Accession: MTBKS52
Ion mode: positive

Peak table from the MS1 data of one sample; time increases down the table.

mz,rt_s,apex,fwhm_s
115.968,622,1.7e1,4
154.983,622,1.9e1,3
702.297,622,1.5e1,6
516.284,622,6.1e0,4
245.866,622,6.1e0,6
715.278,622,6.1e0,4
659.313,623,5.7e1,3
368.127,623,2.6e1,4
111.985,623,1.8e1,7
102.021,623,1.6e1,14
661.341,623,8.1e0,3
110.025,624,2.5e1,3
169.985,624,8.1e0,8
110.524,624,7.1e0,10
153.969,624,6.1e0,4
569.168,624,5.4e0,3
143.046,625,6.1e0,5
102.016,625,8.1e0,8
113.021,626,1.3e1,6
143.963,626,1.8e1,11
184.981,627,2.0e1,9
158.003,628,3.2e1,8
110.023,628,3.2e1,19
492.249,629,2.6e1,4
540.267,629,1.3e1,3
159.967,630,8.1e0,6
113.969,631,5.4e1,125
139.990,631,2.5e1,21
158.008,632,2.5e1,3
141.966,633,4.0e1,4
368.120,633,1.3e1,6
125.982,633,5.1e0,3
540.271,634,7.1e0,4
695.357,634,3.0e1,9
335.245,635,4.1e1,5
143.962,635,1.3e1,6
515.293,635,1.3e1,7
354.259,636,5.3e1,5
730.236,636,4.6e1,10
186.957,637,3.2e1,7
114.975,637,1.4e1,5
100.013,637,7.1e0,6
143.052,637,6.1e0,4
139.991,637,2.9e1,5
696.357,637,9.1e0,6
229.144,638,7.1e0,4
700.315,638,3.9e1,8
731.233,638,2.6e1,9
497.278,638,1.3e1,3
115.966,639,1.8e1,12
182.979,639,1.5e1,3
158.003,639,3.2e1,4
111.984,640,1.2e1,4
101.075,640,1.2e1,4
165.985,640,1.0e1,6
110.528,640,7.2e0,4
169.976,641,1.3e1,5
169.976,642,1.3e1,5
101.512,642,7.1e0,3
128.952,643,3.6e1,3
158.007,643,3.3e1,10
117.967,643,1.0e1,9
143.041,643,7.0e0,7
186.957,644,4.2e1,4
304.275,644,1.1e1,3
113.018,645,1.4e1,2
101.071,645,1.0e1,7
111.524,646,2.5e1,31
540.269,646,6.1e0,5
139.991,646,2.8e1,5
101.508,646,6.1e0,5
130.968,647,2.6e1,2
141.966,648,4.2e1,10
143.964,648,2.0e1,12
138.990,648,6.1e0,5
143.047,649,1.0e1,4
159.973,649,8.1e0,6
128.955,650,3.1e1,29
102.013,650,1.1e1,4
110.022,650,3.1e1,9
139.988,651,3.4e1,5
186.963,652,3.4e1,5
100.018,653,8.1e0,6
101.511,654,6.1e0,4
141.968,655,4.4e1,5
112.517,656,1.2e1,8
333.114,656,9.0e0,3
279.217,656,8.1e0,4
126.963,656,6.7e0,4
110.524,657,6.1e0,6
100.514,657,2.7e1,41
186.960,658,4.0e1,7
130.972,658,2.8e1,25
137.970,659,7.1e0,6
116.982,659,6.1e0,3
115.967,659,2.0e1,9
102.016,659,1.1e1,6
241.875,659,9.1e0,6
102.021,660,9.1e0,8
430.871,661,9.5e0,3
100.963,661,6.1e0,8
139.991,661,3.1e1,22
241.879,661,1.3e1,3
110.022,662,3.1e1,14
114.974,663,8.1e0,5
141.963,663,4.2e1,10
184.993,664,1.6e1,5
111.989,664,1.2e1,4
115.967,665,2.3e1,6
156.966,665,9.7e0,4
126.967,665,9.1e0,4
112.520,666,1.4e1,7
487.214,667,5.4e1,4
158.004,667,3.3e1,23
528.209,667,1.3e1,5
112.966,667,8.0e0,4
102.019,668,1.1e1,3
110.024,669,3.2e1,7
115.971,669,2.3e1,15
184.988,669,1.8e1,6
142.959,669,7.1e0,3
137.974,669,7.1e0,3
100.512,670,2.5e1,6
528.203,670,2.4e1,5
117.963,670,1.0e1,6
113.017,670,1.5e1,5
558.133,671,2.3e1,6
165.986,671,1.3e1,5
223.979,671,7.1e0,11
334.238,671,5.7e1,7
558.143,671,2.6e1,6
480.269,671,2.2e1,6
112.971,671,1.5e1,4
143.042,671,6.0e0,11
500.220,672,8.1e0,4
101.070,672,6.7e0,6
528.212,673,1.9e1,4
100.019,673,9.1e0,5
632.142,674,1.2e1,3
114.022,675,6.1e0,5
130.014,675,2.1e1,2
102.016,675,8.3e0,6
452.212,676,4.8e1,5
100.016,676,9.1e0,8
337.265,676,2.9e1,5
412.185,676,2.6e1,7
130.966,677,2.0e1,6
171.990,677,7.9e0,5
143.963,677,2.3e1,8
184.983,678,2.0e1,3
101.077,678,1.2e1,6
289.613,678,6.1e0,4
139.990,678,3.5e1,7
186.958,678,3.3e1,5
619.210,678,2.3e1,6
335.243,678,1.4e1,7
145.958,678,1.1e1,3
635.168,679,3.9e1,8
354.257,679,2.4e1,5
632.160,679,1.8e1,5
636.158,679,1.5e1,4
337.158,679,6.1e0,4
633.162,679,3.1e1,9
580.246,680,3.9e1,6
261.214,680,2.0e1,5
113.023,680,1.5e1,6
287.623,680,1.3e1,4
333.233,680,8.1e0,3
483.302,680,7.1e0,8
115.971,681,2.4e1,11
632.147,681,2.1e1,3
140.998,681,1.3e1,4
138.982,681,1.1e1,4
562.247,681,1.0e1,4
580.254,681,3.4e1,8
169.979,681,8.1e0,4
114.977,681,7.9e0,8
537.273,682,5.5e1,6
497.289,682,2.7e1,4
130.967,682,2.3e1,2
111.986,682,1.6e1,2
154.993,682,1.4e1,7
603.202,682,1.1e1,3
101.511,682,7.8e0,11
141.967,683,4.2e1,3
110.023,683,2.8e1,5
523.252,683,3.7e1,4
112.523,683,1.6e1,10
182.958,683,1.4e1,4
482.299,683,9.1e0,10
537.265,684,4.4e1,10
178.992,684,6.1e0,3
144.989,684,1.1e1,5
333.227,685,4.4e1,3
128.956,685,2.4e1,13
480.268,686,2.5e1,6
130.971,686,2.2e1,3
241.880,686,1.3e1,7
117.962,686,1.7e1,6
159.969,686,1.0e1,3
140.993,687,2.1e1,4
561.148,687,1.8e1,5
141.962,688,4.2e1,4
113.019,688,1.6e1,4
110.522,688,6.1e0,6
130.012,688,1.4e1,3
100.014,689,6.5e0,3
619.221,689,1.3e1,4
460.261,689,1.2e1,5
471.218,689,1.1e1,6
102.018,690,7.1e0,4
158.003,691,2.8e1,9
560.150,691,1.3e1,5
125.964,691,6.1e0,6
333.231,691,5.8e1,8
469.205,691,5.1e1,7
489.227,691,3.3e1,5
452.213,691,2.6e1,8
165.986,691,8.1e0,5
529.227,692,3.3e1,5
527.207,692,3.2e1,2
101.077,692,1.4e1,8
302.967,692,7.1e0,3
141.959,692,2.9e1,6
542.292,692,2.9e1,5
574.224,692,6.6e0,5
561.151,693,2.0e1,3
101.072,693,1.1e1,5
140.996,694,1.7e1,10
186.962,694,3.0e1,11
102.015,694,8.1e0,4
286.118,694,6.1e0,4
158.964,695,5.9e1,20
115.969,695,3.4e1,6
635.143,695,1.4e1,5
100.020,695,1.0e1,6
579.244,696,4.6e1,8
139.989,696,3.3e1,8
113.018,696,2.3e1,5
243.200,696,1.0e1,6
617.200,697,9.1e0,4
262.216,697,8.1e0,3
110.523,697,5.1e0,6
261.208,697,4.1e1,4
158.006,697,3.0e1,5
538.267,697,3.0e1,5
309.186,698,1.1e1,5
138.980,698,7.1e0,6
579.256,698,4.2e1,7
532.302,698,3.3e1,5
130.008,698,1.5e1,7
101.074,698,1.1e1,5
128.950,699,2.1e1,4
112.522,699,1.8e1,5
597.264,699,2.9e1,5
101.513,700,9.1e0,7
143.961,700,3.2e1,6
100.514,701,3.1e1,32
619.236,701,1.5e1,5
116.978,701,7.1e0,6
141.959,702,3.1e1,6
159.964,702,7.4e0,3
571.426,702,7.1e0,4
117.965,702,1.2e1,3
337.260,703,5.0e1,6
158.004,703,2.5e1,25
145.958,703,1.6e1,3
158.963,703,5.8e1,46
597.253,703,3.0e1,8
142.990,704,1.2e1,4
114.018,704,8.1e0,7
140.996,704,2.0e1,6
619.253,704,1.9e1,5
100.016,704,1.3e1,5
523.249,705,1.3e1,8
337.254,706,4.8e1,4
159.966,706,1.0e1,3
110.022,706,3.2e1,29
130.014,706,1.4e1,4
145.946,706,1.2e1,5
113.019,707,1.6e1,11
149.948,707,1.0e1,3
165.992,707,1.3e1,6
141.962,708,4.4e1,13
522.248,709,3.5e1,6
112.523,709,1.5e1,6
143.964,709,2.7e1,7
102.023,709,9.1e0,3
350.119,710,5.8e0,4
101.015,710,1.2e1,5
139.028,710,6.1e0,4
243.867,711,9.1e0,4
101.080,711,1.2e1,3
507.242,712,1.2e1,4
130.970,712,1.9e1,5
101.515,713,8.1e0,4
415.182,713,6.1e0,5
182.967,713,2.5e1,4
140.962,713,7.9e0,7
560.150,714,5.7e0,5
471.232,714,8.7e0,5
258.883,715,8.1e0,5
153.127,716,8.1e0,3
335.244,716,5.2e1,8
489.238,716,2.8e1,5
433.209,716,2.1e1,6
153.982,716,9.1e0,4
130.011,717,1.6e1,13
114.014,717,6.1e0,4
273.164,717,6.1e0,9
139.991,718,5.3e1,26
433.219,718,2.9e1,4
223.981,718,1.1e1,4
130.973,719,1.7e1,8
112.968,721,1.2e1,7
114.023,721,7.1e0,4
396.289,721,6.9e0,2
291.246,721,6.1e0,3
130.968,722,1.9e1,9
169.978,722,9.1e0,5
401.272,723,3.3e1,5
223.986,723,1.3e1,5
357.240,723,3.5e1,6
112.524,723,1.8e1,4
101.014,723,6.1e0,8
484.354,724,1.4e1,4
130.017,725,1.4e1,4
145.951,725,1.2e1,8
117.967,725,1.0e1,3
115.971,725,2.8e1,18
380.309,725,1.8e1,4
410.336,725,1.3e1,4
184.982,726,3.5e1,24
313.887,726,1.0e1,6
143.963,726,3.8e1,14
664.408,726,6.5e0,4
125.970,727,7.2e0,8
110.025,727,2.6e1,4
115.968,727,2.4e1,4
100.019,727,9.6e0,12
101.077,727,9.1e0,5
114.022,727,7.1e0,3
114.015,728,6.4e0,5
114.969,728,6.1e0,6
111.986,728,9.1e0,5
598.257,729,6.1e0,4
141.963,729,4.2e1,9
144.970,729,5.2e0,6
144.994,730,7.1e0,4
126.957,730,6.1e0,3
142.972,730,5.8e0,4
433.217,731,9.1e0,4
138.978,731,7.1e0,8
128.957,731,1.5e1,4
101.512,732,8.2e0,6
142.994,732,8.4e0,5
141.988,733,2.0e1,4
480.263,733,1.6e1,3
579.240,733,1.7e1,4
145.955,733,1.3e1,9
111.982,733,1.3e1,9
335.241,734,1.2e1,5
154.964,734,1.1e1,5
101.016,734,8.1e0,3
117.965,734,1.4e1,11
241.883,735,1.6e1,4
433.195,735,8.5e0,3
101.510,735,6.2e0,3
101.075,736,1.3e1,11
130.970,737,1.9e1,15
178.990,737,1.0e1,3
158.001,738,2.3e1,4
137.965,739,8.1e0,4
110.522,739,6.1e0,6
144.990,739,1.2e1,4
241.884,740,1.6e1,5
145.950,740,1.5e1,5
100.018,740,1.0e1,8
101.511,740,8.1e0,5
141.001,741,2.7e1,8
128.954,741,1.7e1,8
113.018,742,1.9e1,25
165.989,742,1.7e1,14
117.970,742,7.8e0,6
156.982,743,1.1e1,3
141.960,743,3.4e1,4
115.968,743,2.8e1,9
335.248,743,2.5e1,8
158.010,743,2.5e1,7
335.241,744,2.3e1,6
128.957,745,1.8e1,4
137.969,745,1.4e1,7
110.022,745,3.2e1,60
101.514,746,1.0e1,10
125.974,746,1.0e1,10
138.982,747,9.1e0,5
195.995,747,6.1e0,6
145.955,748,1.5e1,5
112.522,748,2.3e1,13
117.962,748,1.5e1,6
